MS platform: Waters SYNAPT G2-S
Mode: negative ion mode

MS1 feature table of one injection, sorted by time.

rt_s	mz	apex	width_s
109	609.149	1.9e3	5
109	333.029	1.7e3	3
109	227.056	1.2e3	6
109	443.121	1.0e3	13
109	371.062	9.1e2	8
109	273.097	8.4e2	8
109	386.110	4.1e2	12
110	241.035	3.9e3	5
110	275.113	3.4e3	8
110	131.035	3.1e3	4
110	262.987	3.1e3	5
110	359.097	3.0e3	7
110	371.098	2.6e3	5
110	240.052	2.4e3	5
110	193.035	2.3e3	8
110	244.083	2.2e3	4
110	447.114	2.1e3	4
110	322.096	2.0e3	7
110	352.105	2.0e3	7
110	277.120	1.9e3	6
110	270.109	1.8e3	6
110	339.073	1.4e3	11
110	347.093	1.2e3	9
110	209.029	1.1e3	7
110	419.028	1.0e3	7
110	275.071	8.4e2	13
112	328.067	4.6e3	9
112	505.121	4.3e3	8
112	305.033	3.8e3	7
112	194.045	3.7e3	8
112	291.018	2.9e3	7
112	264.091	2.6e3	5
112	233.102	1.5e3	6
112	355.151	1.5e3	4
112	231.087	9.7e2	11
112	366.125	9.1e2	8
112	317.034	4.6e2	6
113	332.044	2.7e3	4
113	159.031	1.9e3	7
113	214.965	1.7e3	4
113	124.007	1.6e3	14
113	272.024	9.1e2	6
114	303.018	2.2e3	4
114	278.070	2.0e3	9
114	283.987	1.8e3	5
114	450.108	1.2e3	7
114	252.979	9.8e2	5
114	149.024	9.2e2	5
114	321.065	8.6e2	8
115	415.088	4.6e3	5
115	274.038	4.1e3	3
115	227.104	3.7e3	5
115	451.173	3.6e3	7
115	270.007	3.6e3	4
115	216.088	2.5e3	5
115	608.173	2.0e3	7
115	407.066	1.8e3	9
115	331.049	1.6e3	5
115	433.136	1.2e3	4
115	245.114	8.7e2	8
115	545.061	6.8e2	5
116	275.023	4.7e3	4
116	308.117	4.0e3	5
116	302.135	3.9e3	3
116	206.046	3.3e3	6
116	137.024	3.1e3	4
116	267.098	2.8e3	4
116	217.108	2.4e3	6
116	124.040	2.1e3	4
116	280.085	2.1e3	3
116	222.077	1.9e3	4
116	202.108	1.8e3	4
116	639.121	1.6e3	8
116	347.134	1.6e3	4
116	187.060	1.4e3	8
116	435.045	1.1e3	5
116	210.077	9.2e2	9
116	101.061	8.1e2	4
117	262.987	3.0e3	5
117	162.056	2.7e3	4
117	234.078	2.4e3	5
117	203.082	1.7e3	3
117	382.057	1.5e3	5
117	715.230	1.3e3	11
117	421.045	5.9e2	5
118	249.007	2.9e3	6
118	309.011	1.6e3	11
118	264.090	1.6e3	5
118	189.334	9.9e2	4
119	307.093	4.6e3	5
119	419.192	3.2e3	5
119	304.049	3.2e3	5
119	193.035	3.1e3	6
119	333.119	1.8e3	4
119	284.026	1.7e3	3
119	417.103	1.6e3	5
119	236.056	1.2e3	4
119	215.002	1.1e3	10
119	389.145	1.1e3	5
119	283.129	4.9e2	8
120	361.114	4.2e3	5
120	189.076	3.8e3	3
120	403.198	3.4e3	4
120	244.976	2.8e3	5
120	175.097	2.6e3	4
120	429.104	2.4e3	5
120	197.045	1.9e3	5
120	297.145	1.7e3	6
120	215.092	1.3e3	6
120	165.019	1.2e3	6
120	276.091	1.1e3	8
120	317.123	7.3e2	5
120	395.098	5.7e2	6
120	115.003	5.4e2	5
120	595.129	4.2e2	6
121	379.034	4.6e3	5
121	343.103	3.2e3	6
121	447.094	3.1e3	5
121	509.040	2.9e3	12
121	162.022	2.3e3	6
121	337.150	2.2e3	7
121	355.105	2.2e3	11
121	314.034	1.9e3	5
121	209.030	1.8e3	6
121	233.103	1.8e3	8
121	121.029	1.8e3	5
121	413.146	1.6e3	15
121	150.056	1.0e3	4
121	348.112	9.3e2	7
121	361.151	6.4e2	20
121	186.077	6.3e2	8
121	419.158	5.1e2	9
121	333.008	4.5e2	15
123	222.077	4.7e3	5
123	389.182	4.4e3	8
123	191.019	4.3e3	11
123	457.183	4.3e3	6
123	178.984	3.3e3	5
123	269.045	3.1e3	6
123	252.088	2.9e3	5
123	417.177	2.9e3	11
123	607.131	1.8e3	7
123	147.030	1.0e3	8
123	321.085	9.0e2	5
123	431.155	8.9e2	7
123	219.123	8.3e2	12
123	289.039	8.1e2	10
123	338.127	7.6e2	5
123	213.076	6.6e2	6
123	161.024	6.3e2	6
123	286.039	3.6e2	8
124	232.976	4.6e3	11
124	350.128	4.4e3	5
124	167.071	3.6e3	6
124	307.086	3.3e3	3
124	148.043	3.1e3	3
124	356.098	2.9e3	6
124	128.035	2.6e3	8
124	623.128	2.2e3	7
124	228.088	1.8e3	8
124	103.003	1.1e3	6
124	296.060	6.4e2	7
125	292.086	4.4e3	5
125	149.060	4.4e3	3
125	229.018	4.2e3	6
125	274.130	3.2e3	4
125	216.088	3.2e3	4
125	256.976	3.0e3	4
125	387.130	2.6e3	8
125	253.072	1.9e3	6
125	289.002	1.8e3	5
125	338.092	1.5e3	4
125	211.061	1.4e3	7
125	209.045	1.1e3	7
125	290.035	1.1e3	7
125	289.166	7.1e2	16
125	295.012	5.9e2	4
125	218.012	5.7e2	10
126	609.146	3.7e3	4
126	249.098	3.0e3	7
126	195.066	2.8e3	4
126	332.081	2.2e3	3
126	561.128	8.2e2	4
127	495.061	3.4e3	4
127	131.071	3.4e3	4
127	383.099	3.3e3	6
127	191.034	2.5e3	4
127	258.135	1.6e3	6
127	565.157	1.5e3	4
127	188.036	1.4e3	3
127	244.028	1.2e3	5
127	145.014	9.8e2	6
127	368.973	8.9e2	3
128	364.016	3.3e3	4
128	391.125	3.3e3	3
128	189.113	3.0e3	3
128	447.093	2.6e3	8
128	335.134	2.5e3	5
128	200.093	1.8e3	4
128	369.083	1.6e3	4
